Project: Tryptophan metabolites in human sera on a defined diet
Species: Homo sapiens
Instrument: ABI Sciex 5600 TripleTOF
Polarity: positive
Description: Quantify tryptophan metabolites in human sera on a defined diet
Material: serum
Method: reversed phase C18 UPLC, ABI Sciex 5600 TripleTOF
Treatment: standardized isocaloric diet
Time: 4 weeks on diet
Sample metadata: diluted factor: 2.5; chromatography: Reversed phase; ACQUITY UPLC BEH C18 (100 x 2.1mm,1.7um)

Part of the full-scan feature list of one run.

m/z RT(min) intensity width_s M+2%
128.980 11.04 9.4e1 44 -
101.972 11.04 8.0e1 18 -
125.997 11.04 6.3e1 16 -
243.185 11.16 6.0e2 23 -
192.157 11.16 2.0e2 7 -
132.016 11.16 7.1e1 18 -
240.222 11.19 5.4e2 9 -
311.183 11.19 3.1e2 18 -
238.208 11.19 1.9e2 16 -
317.176 11.19 1.6e2 14 -
271.184 11.19 1.6e2 12 -
387.248 11.19 1.5e2 14 -
182.981 11.19 8.4e1 18 -
277.172 11.23 6.0e2 9 -
365.236 11.23 3.4e2 14 -
336.169 11.23 2.1e2 14 -
222.171 11.23 2.1e2 9 -
195.123 11.23 2.0e2 16 -
331.246 11.23 1.8e2 25 -
185.137 11.23 1.6e2 18 -
426.302 11.23 1.5e2 18 -
323.280 11.23 1.4e2 18 -
223.154 11.23 1.4e2 39 -
267.149 11.23 1.4e2 30 -
253.207 11.23 1.2e2 23 -
155.018 11.23 1.2e2 23 -
288.284 11.23 1.2e2 21 -
159.979 11.23 1.2e2 28 -
188.074 11.23 9.3e1 28 -
333.208 11.23 8.9e1 11 -
225.135 11.23 8.1e1 14 -
200.095 11.23 6.5e1 37 -
213.171 11.27 6.9e2 16 -
368.283 11.27 6.9e2 21 -
124.976 11.27 5.5e2 16 -
237.173 11.27 3.0e2 18 -
384.342 11.27 2.2e2 23 -
381.237 11.27 1.6e2 32 -
367.311 11.27 1.6e2 28 -
318.177 11.27 1.4e2 12 -
364.252 11.27 1.3e2 30 -
293.170 11.27 1.3e2 18 -
325.238 11.27 1.3e2 28 -
207.195 11.27 1.1e2 14 -
70.996 11.27 1.1e2 90 -
104.017 11.27 1.0e2 37 -
221.138 11.27 9.8e1 34 -
195.156 11.27 9.3e1 16 -
125.975 11.27 7.9e1 18 -
389.298 11.31 6.0e2 23 -
366.268 11.31 6.0e2 32 -
207.158 11.31 5.1e2 9 -
225.172 11.31 4.7e2 7 -
345.265 11.31 4.2e2 14 -
265.170 11.31 3.8e2 9 -
126.975 11.31 3.4e2 23 -
220.202 11.31 2.8e2 21 -
213.133 11.31 2.7e2 14 -
355.152 11.31 2.5e2 30 -
209.137 11.31 2.4e2 21 -
99.976 11.31 2.3e2 14 -
234.117 11.31 2.1e2 18 -
239.154 11.31 2.0e2 21 -
179.159 11.31 1.9e2 12 -
321.206 11.31 1.8e2 11 -
393.344 11.31 1.7e2 34 -
415.311 11.31 1.7e2 14 -
402.269 11.31 1.6e2 18 -
179.125 11.31 1.4e2 37 -
186.168 11.31 1.4e2 16 -
170.134 11.31 1.3e2 21 -
327.117 11.31 1.2e2 23 -
183.120 11.31 1.2e2 18 -
184.091 11.31 1.1e2 18 -
169.103 11.31 1.1e2 28 -
158.097 11.31 1.0e2 30 -
111.090 11.31 8.0e1 28 -
144.079 11.31 7.9e1 16 -
158.133 11.31 6.4e1 23 -
289.221 11.35 6.2e2 14 -
343.249 11.35 5.0e2 16 -
221.177 11.35 3.1e2 9 -
55.011 11.35 2.8e2 99 -
353.235 11.35 2.3e2 18 -
349.226 11.35 1.4e2 23 -
233.138 11.35 1.2e2 21 -
367.217 11.35 8.7e1 18 -
355.306 11.39 6.0e2 14 -
309.204 11.39 5.9e2 30 -
370.299 11.39 4.0e2 16 -
332.318 11.39 3.6e2 14 -
371.360 11.39 2.0e2 39 -
314.304 11.39 1.9e2 28 -
274.122 11.39 1.9e2 16 -
331.306 11.39 1.4e2 21 -
309.167 11.39 1.2e2 14 -
319.261 11.39 9.1e1 23 -
123.127 11.39 7.5e1 32 -
448.823 11.39 7.2e1 14 -
326.270 11.42 3.7e2 23 -
